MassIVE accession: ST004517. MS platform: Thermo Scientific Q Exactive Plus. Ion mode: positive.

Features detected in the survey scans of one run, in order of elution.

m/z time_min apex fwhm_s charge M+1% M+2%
559.8339 10.68 5.6e5 4 1 23 -
466.0878 10.68 5.4e5 4 - - -
213.1485 10.68 5.1e5 12 - - -
462.6824 10.68 4.8e5 4 - - -
605.7090 10.70 3.1e6 4 3 99 -
600.0337 10.70 1.2e6 4 3 92 -
590.3211 10.70 1.2e6 4 2 56 -
303.1703 10.70 1.1e6 5 1 20 -
588.6826 10.70 8.9e5 3 3 83 -
594.6928 10.70 8.5e5 4 3 65 -
587.6160 10.71 2.1e6 6 - - -
587.3652 10.71 2.1e6 6 2 67 -
601.8774 10.71 2.0e6 4 2 37 -
163.0389 10.71 1.9e6 6 1 10 -
606.6354 10.71 1.7e6 4 - - -
597.6209 10.71 1.7e6 4 2 40 -
589.1075 10.71 1.6e6 4 - - -
606.8862 10.71 7.8e5 4 - - -
570.5898 10.71 7.0e5 5 - - -
488.5142 10.71 6.8e5 4 - - -
570.3388 10.71 6.6e5 5 2 59 -
593.8657 10.71 6.1e5 4 - - -
488.3136 10.71 6.1e5 5 - - -
478.2982 10.71 5.8e5 4 - - -
589.6096 10.71 5.5e5 4 - - -
488.7146 10.71 5.2e5 3 - - -
481.7036 10.71 4.4e5 4 - - -
605.8831 10.72 4.1e6 4 2 91 -
593.3643 10.72 1.9e6 4 1 55 -
597.3698 10.72 1.7e6 4 2 76 -
601.6266 10.72 1.6e6 4 2 85 -
593.1134 10.72 1.4e6 4 2 88 -
588.8565 10.72 1.3e6 4 2 90 -
583.3599 10.72 9.8e5 5 - - -
583.1091 10.72 8.1e5 6 2 76 -
578.8524 10.72 8.0e5 6 2 59 -
579.1031 10.72 7.8e5 5 - - -
574.8466 10.72 7.8e5 5 2 53 -
574.5958 10.72 6.9e5 4 2 79 -
588.1178 10.72 6.5e5 5 - - -
568.8462 10.72 5.9e5 6 2 72 -
569.0974 10.72 5.4e5 6 2 43 -
471.4874 10.72 5.2e5 4 - - -
474.8928 10.72 4.8e5 4 - - -
471.2871 10.72 4.7e5 5 - - -
462.2332 10.72 4.6e5 4 - - -
474.6922 10.72 4.5e5 4 - - -
595.6936 10.74 8.8e5 6 3 87 -
617.1408 10.75 4.1e6 4 2 39 -
616.8900 10.75 3.4e6 4 2 78 -
620.3849 10.75 2.5e6 9 3 91 -
598.3719 10.75 1.7e6 6 2 83 -
604.3711 10.75 1.6e6 4 - - -
620.8482 10.75 1.5e6 5 2 66 -
612.8843 10.75 1.4e6 4 2 38 -
612.6333 10.75 1.4e6 4 2 96 -
608.6277 10.75 1.3e6 4 2 39 -
604.1201 10.75 1.3e6 4 2 79 -
599.8632 10.75 1.1e6 4 1 43 -
563.8235 10.75 1.1e6 6 - - -
592.3247 10.75 9.3e5 8 2 61 -
614.7092 10.75 9.2e5 4 3 94 -
497.1188 10.75 9.1e5 4 - - -
589.8594 10.75 7.1e5 6 2 69 -
609.0337 10.75 6.7e5 4 - - -
480.2931 10.75 6.3e5 4 - - -
580.1042 10.75 5.7e5 6 - - -
487.1037 10.75 5.5e5 4 - - -
483.8991 10.75 5.3e5 4 - - -
603.3588 10.75 5.3e5 10 3 99 -
546.2951 10.75 5.2e5 6 - - -
604.8727 10.75 4.8e5 4 - - -
490.5089 10.75 4.8e5 4 - - -
487.3043 10.75 4.7e5 4 - - -
555.3109 10.75 4.5e5 6 2 40 -
609.3283 10.76 2.2e6 6 1 38 20
598.6227 10.76 2.2e6 5 - - -
497.3196 10.76 1.4e6 4 - - -
608.3763 10.76 1.3e6 4 2 86 -
600.1143 10.76 1.1e6 4 2 47 -
497.5201 10.76 9.6e5 4 - - -
612.3329 10.76 9.1e5 4 2 60 -
594.1154 10.76 7.7e5 6 2 72 -
483.6983 10.76 7.5e5 4 - - -
599.1244 10.76 7.1e5 6 - - -
590.1097 10.76 6.9e5 5 - - -
585.6024 10.76 6.8e5 5 2 65 -
581.5964 10.76 6.3e5 5 - - -
493.7135 10.76 5.8e5 3 - - -
483.4975 10.76 5.8e5 4 - - -
480.4937 10.76 5.5e5 3 - - -
585.8543 10.76 5.4e5 4 1 30 -
480.0928 10.76 5.0e5 4 - - -
579.8532 10.76 4.9e5 6 2 85 -
493.9143 10.76 4.8e5 5 - - -
497.7206 10.76 4.7e5 3 - - -
490.3084 10.76 4.5e5 3 - - -
590.8601 10.78 5.0e5 6 2 88 -
628.1475 10.79 3.0e6 3 2 40 -
627.8965 10.79 2.3e6 3 2 96 -
635.0602 10.79 2.0e6 4 3 90 -
505.9242 10.79 1.8e6 3 - - -
609.3784 10.79 1.4e6 7 2 92 -
506.3254 10.79 1.3e6 4 - - -
615.3778 10.79 1.3e6 5 2 39 -
623.8909 10.79 1.3e6 4 - - -
619.6344 10.79 1.2e6 3 - - -
611.1210 10.79 1.1e6 4 2 44 -
610.8699 10.79 1.1e6 4 2 89 -
623.6403 10.79 9.8e5 3 2 96 -
615.1270 10.79 9.0e5 4 2 110 -
489.0984 10.79 8.7e5 3 - - -
610.3694 10.79 8.5e5 5 3 86 -
619.3843 10.79 8.3e5 4 2 114 -
502.7196 10.79 7.9e5 3 - - -
499.3140 10.79 7.7e5 3 - - -
629.3851 10.79 7.4e5 3 3 95 -
605.3739 10.79 7.3e5 5 - - -
492.5036 10.79 7.2e5 5 - - -
492.3029 10.79 7.0e5 3 - - -
495.9090 10.79 6.9e5 3 - - -
489.2991 10.79 6.8e5 3 - - -
506.5261 10.79 6.7e5 3 - - -
502.9203 10.79 6.1e5 3 - - -
495.7084 10.79 6.1e5 3 - - -
610.1312 10.79 5.8e5 5 - - -
623.7092 10.79 5.8e5 4 3 101 -
596.8599 10.79 5.7e5 5 - - -
502.5189 10.79 5.7e5 4 - - -
492.7044 10.79 5.6e5 4 - - -
591.1107 10.79 5.6e5 6 - - -
496.1097 10.79 5.5e5 4 - - -
481.0548 10.79 5.5e5 4 - - -
618.0337 10.79 5.4e5 4 3 101 -
488.8977 10.79 5.1e5 4 - - -
499.1133 10.79 4.8e5 4 - - -
499.5149 10.79 4.7e5 4 - - -
403.3208 10.80 3.0e6 3 1 27 -
385.3101 10.80 1.9e6 3 1 28 -
506.1248 10.80 1.8e6 4 - - -
609.6295 10.80 1.6e6 6 - - -
456.3684 10.80 1.3e6 3 1 27 -
480.8039 10.80 6.9e5 4 2 45 -
601.1165 10.80 4.8e5 6 - - -
592.3526 10.80 4.6e5 5 2 59 -
592.6030 10.80 4.5e5 6 - - -
421.3313 10.80 4.4e5 3 - - -
651.3743 10.82 4.1e6 5 2 61 -
642.8612 10.82 1.3e6 5 2 68 -
585.8366 10.82 9.7e5 5 2 36 -
614.3381 10.82 8.5e5 7 2 52 -
634.3472 10.82 7.8e5 5 2 74 -
514.9298 10.83 3.0e6 3 - - -
514.7291 10.83 2.4e6 3 - - -
639.1538 10.83 2.2e6 3 2 45 -
515.1304 10.83 2.2e6 3 - - -
638.9029 10.83 1.8e6 3 2 88 -
620.6358 10.83 1.4e6 6 2 40 -
634.8970 10.83 1.1e6 3 - - -
626.3837 10.83 1.0e6 3 - - -
515.3309 10.83 1.0e6 3 - - -
620.8865 10.83 1.0e6 6 - - -
497.9033 10.83 9.4e5 3 - - -
630.6406 10.83 8.5e5 3 2 40 -
622.1273 10.83 8.3e5 3 2 46 -
634.6464 10.83 8.2e5 3 2 87 -
501.3084 10.83 8.1e5 4 - - -
511.5247 10.83 8.1e5 4 - - -
504.7140 10.83 7.5e5 3 - - -
511.3240 10.83 7.4e5 4 - - -
630.3892 10.83 7.0e5 4 2 96 -
626.1333 10.83 7.0e5 3 2 114 -
508.1191 10.83 7.0e5 3 - - -
501.1079 10.83 6.9e5 3 - - -
497.7027 10.83 6.9e5 3 - - -
621.8758 10.83 6.6e5 3 2 80 -
507.9186 10.83 6.4e5 3 - - -
498.1040 10.83 6.3e5 3 - - -
504.5131 10.83 6.2e5 3 - - -
504.9146 10.83 6.2e5 3 - - -
511.7255 10.83 6.2e5 4 - - -
501.5094 10.83 6.1e5 4 - - -
602.1170 10.83 5.8e5 6 - - -
616.3796 10.83 5.7e5 6 - - -
508.3203 10.83 5.5e5 2 - - -
616.1285 10.83 4.7e5 6 2 106 -
601.8664 10.83 4.5e5 6 2 73 -
515.5316 10.83 4.5e5 3 - - -
498.3047 10.83 4.5e5 3 - - -
649.7354 10.84 1.4e6 4 3 91 -
491.8101 10.84 1.2e6 3 2 48 -
492.0611 10.84 1.1e6 4 - - -
625.0444 10.84 7.0e5 6 3 94 -
644.0601 10.84 5.2e5 4 3 100 -
612.1229 10.84 4.9e5 6 - - -
603.6091 10.84 4.8e5 4 - - -
523.5342 10.86 2.3e6 4 - - -
524.1360 10.86 1.3e6 4 - - -
649.9093 10.86 1.3e6 4 2 107 -
520.3296 10.86 9.6e5 4 - - -
513.5192 10.86 8.6e5 4 - - -
520.5303 10.86 7.5e5 4 - - -
520.1290 10.86 6.4e5 4 - - -
516.7237 10.86 6.3e5 4 - - -
524.3365 10.86 5.9e5 4 - - -
645.6528 10.86 5.6e5 4 2 109 -
673.3871 10.87 3.2e6 4 2 68 -
523.7349 10.87 2.7e6 4 - - -
523.9353 10.87 1.9e6 4 - - -
650.1600 10.87 1.7e6 4 2 39 -
631.6420 10.87 1.3e6 6 - - -
631.3915 10.87 9.8e5 6 2 79 -
510.1137 10.87 9.8e5 4 - - -
645.9036 10.87 9.5e5 4 - - -
509.9130 10.87 9.1e5 4 - - -
506.7086 10.87 8.9e5 4 - - -
637.3904 10.87 8.1e5 4 1 63 -
633.1336 10.87 7.7e5 4 2 40 -
641.6472 10.87 7.7e5 4 2 42 -
516.9242 10.87 7.6e5 4 - - -
510.3141 10.87 7.2e5 4 - - -
506.5080 10.87 6.8e5 4 1 33 -
506.9091 10.87 6.3e5 4 - - -
517.1249 10.87 6.3e5 4 - - -
641.3956 10.87 6.2e5 4 2 75 -
513.7197 10.87 6.1e5 4 - - -
637.1392 10.87 6.0e5 4 2 95 -
513.3185 10.87 5.9e5 4 - - -
508.9204 10.87 5.6e5 5 - - -
632.8820 10.87 5.3e5 4 2 106 -
618.8723 10.87 4.8e5 4 2 55 -
627.3860 10.87 4.7e5 6 - - -
632.1440 10.87 4.6e5 5 - - -
502.8167 10.88 1.7e6 3 2 55 -
607.3481 10.88 1.7e6 6 2 54 -
503.0675 10.88 1.5e6 4 - - -
664.8740 10.88 1.2e6 4 2 60 -
664.4110 10.88 1.0e6 8 3 102 -
636.3509 10.88 7.5e5 7 2 59 -
611.3429 10.88 6.8e5 6 1 32 -
639.7196 10.88 6.5e5 5 3 83 -
656.3593 10.88 5.9e5 4 2 73 -
658.7353 10.88 4.7e5 3 3 86 -
498.5602 10.88 4.6e5 4 - - -
250.1122 10.90 3.3e6 4 1 11 -
532.5401 10.90 3.3e6 3 - - -
532.3395 10.90 2.5e6 3 - - -
532.7408 10.90 2.1e6 3 - - -
277.1435 10.90 2.0e6 4 1 18 -
532.9411 10.90 1.3e6 3 - - -
661.1668 10.90 1.2e6 4 2 43 -
518.9190 10.90 1.1e6 3 - - -
660.9160 10.90 1.0e6 3 2 99 -
529.1349 10.90 9.6e5 4 - - -
515.5137 10.90 9.5e5 3 - - -
519.1199 10.90 9.3e5 3 - - -
515.3132 10.90 9.0e5 4 - - -
525.7295 10.90 8.9e5 3 - - -
529.3356 10.90 8.9e5 3 - - -
528.9343 10.90 8.7e5 4 - - -
656.9096 10.90 7.9e5 3 - - -
522.3245 10.90 7.8e5 4 - - -
518.7183 10.90 7.6e5 3 - - -
525.5287 10.90 7.5e5 3 - - -
515.7144 10.90 7.2e5 3 - - -
522.5249 10.90 6.7e5 3 - - -
522.1237 10.90 6.6e5 3 - - -
648.3966 10.90 6.5e5 4 - - -
644.1400 10.90 6.0e5 3 - - -
529.5361 10.90 5.9e5 4 - - -
652.6536 10.90 5.9e5 4 - - -
515.9152 10.90 5.4e5 3 - - -
525.9305 10.90 5.3e5 4 - - -
533.1420 10.90 5.3e5 3 - - -
656.6592 10.90 5.2e5 3 2 89 -
648.1461 10.90 5.2e5 3 2 104 -
519.3201 10.90 4.7e5 3 - - -
652.4027 10.90 4.5e5 3 2 110 -
642.6486 10.91 9.5e5 5 2 44 -
642.3979 10.91 8.1e5 6 2 91 -
517.7258 10.91 7.8e5 5 - - -
517.9268 10.91 5.5e5 6 - - -
517.5253 10.91 5.2e5 6 - - -
514.0742 10.92 1.8e6 4 - - -
513.8235 10.92 1.7e6 4 2 67 -
672.1736 10.92 1.1e6 4 2 52 -
679.0861 10.92 8.1e5 3 3 106 -
659.4038 10.92 5.3e5 6 - - -
695.4004 10.94 3.7e6 4 2 67 -
541.3454 10.94 3.4e6 4 - - -
541.1447 10.94 3.1e6 4 - - -
541.5459 10.94 2.5e6 4 - - -
541.7466 10.94 1.5e6 4 - - -
354.2486 10.94 1.5e6 10 1 16 -
538.1410 10.94 1.2e6 3 - - -
527.7243 10.94 1.1e6 4 - - -
537.9405 10.94 1.0e6 4 - - -
526.5312 10.94 1.0e6 5 - - -
653.6553 10.94 9.7e5 4 - - -
524.3190 10.94 9.6e5 3 - - -
526.3305 10.94 9.5e5 5 - - -
686.8871 10.94 9.0e5 4 2 73 -
531.1296 10.94 9.0e5 3 1 34 107
537.7395 10.94 9.0e5 4 - - -
671.9225 10.94 8.6e5 4 2 99 -
527.9249 10.94 8.4e5 4 - - -
524.1182 10.94 8.3e5 4 - - -
534.5350 10.94 8.2e5 4 - - -
531.3301 10.94 8.1e5 3 - - -
658.3640 10.94 8.0e5 7 2 73 -
527.5233 10.94 7.6e5 4 1 38 -
530.9290 10.94 7.6e5 4 - - -
653.4047 10.94 7.5e5 4 2 80 -
535.1356 10.94 7.4e5 6 - - -
526.7317 10.94 7.3e5 5 - - -
524.5197 10.94 7.0e5 4 - - -
534.7357 10.94 6.7e5 3 1 47 109
541.9471 10.94 6.3e5 4 - - -
667.9170 10.94 6.0e5 4 - - -
534.3344 10.94 5.6e5 3 - - -
509.5667 10.94 5.3e5 4 2 51 -
337.2220 10.94 5.2e5 10 - - -
655.1468 10.94 5.1e5 6 - - -
425.5857 10.94 5.0e5 4 3 57 -
528.1255 10.94 4.9e5 4 - - -
663.6605 10.94 4.9e5 3 - - -
629.3614 10.95 1.4e6 5 2 54 -
620.8481 10.95 5.2e5 5 2 77 -
294.1547 10.95 4.7e5 7 - - -
550.1504 10.96 3.0e6 4 - - -
549.9498 10.96 2.6e6 3 - - -
550.3510 10.96 2.6e6 3 - - -
525.0806 10.96 1.8e6 4 - - -
524.8296 10.96 1.8e6 4 2 61 -
550.5516 10.96 1.4e6 4 - - -
543.3400 10.96 1.1e6 3 - - -
536.5293 10.96 1.1e6 3 - - -
683.1796 10.96 1.0e6 3 - - -
546.7453 10.96 1.0e6 4 - - -
546.9464 10.96 1.0e6 4 - - -
535.3362 10.96 9.5e5 5 - - -
546.5446 10.96 9.2e5 3 - - -
539.9348 10.96 9.2e5 3 - - -
533.3248 10.96 7.9e5 4 - - -
535.5371 10.96 7.7e5 5 - - -
536.3280 10.96 7.7e5 3 - - -
664.6617 10.96 7.4e5 5 - - -
540.1352 10.96 7.3e5 3 - - -
532.9232 10.96 7.3e5 4 - - -
682.9287 10.96 7.2e5 3 2 100 -
543.1393 10.96 6.8e5 3 - - -
484.2870 10.96 6.7e5 6 3 57 -
539.7341 10.96 6.4e5 4 - - -
693.7616 10.96 6.4e5 4 3 101 -
543.5404 10.96 6.4e5 4 - - -
257.1534 10.96 5.8e5 3 - - -
550.7522 10.96 5.5e5 4 - - -
678.9226 10.96 5.2e5 3 - - -
525.5819 10.96 5.1e5 4 - - -
670.4099 10.96 4.8e5 3 - - -
516.3164 10.96 4.8e5 6 2 51 -
536.9305 10.96 4.8e5 4 - - -
674.6666 10.96 4.7e5 3 - - -
520.8241 10.96 4.6e5 4 - - -
547.1470 10.96 4.5e5 4 - - -
664.9125 10.98 5.1e5 5 - - -
520.5730 10.98 4.6e5 4 2 60 -
558.9561 10.99 2.8e6 4 - - -
717.4132 10.99 2.8e6 4 2 72 -
559.1566 10.99 2.1e6 3 - - -
558.7553 10.99 2.0e6 4 - - -
541.9293 10.99 1.3e6 3 - - -
555.5510 10.99 1.2e6 3 - - -
542.1299 10.99 1.1e6 3 - - -
545.3345 10.99 1.1e6 3 - - -
545.1336 10.99 1.1e6 3 - - -
541.7284 10.99 1.1e6 3 - - -
552.1451 10.99 1.1e6 3 - - -
559.3572 10.99 1.0e6 3 - - -
545.5352 10.99 1.0e6 3 - - -
555.7516 10.99 9.5e5 3 - - -
548.7402 10.99 9.3e5 4 - - -
708.9000 10.99 9.0e5 4 2 76 -
694.1865 10.99 8.1e5 3 - - -
555.3502 10.99 8.1e5 3 - - -
551.9442 10.99 8.1e5 3 - - -
548.9406 10.99 7.5e5 3 - - -
680.3771 10.99 7.5e5 7 2 64 -
545.7358 10.99 7.0e5 3 - - -
548.5392 10.99 6.5e5 3 - - -
559.5577 10.99 5.9e5 3 - - -
542.3311 10.99 5.5e5 3 - - -
552.3459 10.99 5.4e5 3 - - -
700.3855 10.99 5.1e5 4 2 64 -
693.9356 10.99 5.0e5 5 2 134 -
555.9520 10.99 5.0e5 3 - - -
549.1410 10.99 4.7e5 3 - - -
552.5467 10.99 4.5e5 3 - - -
536.0873 11.00 1.8e6 4 - - -
535.8364 11.00 1.5e6 4 2 62 -
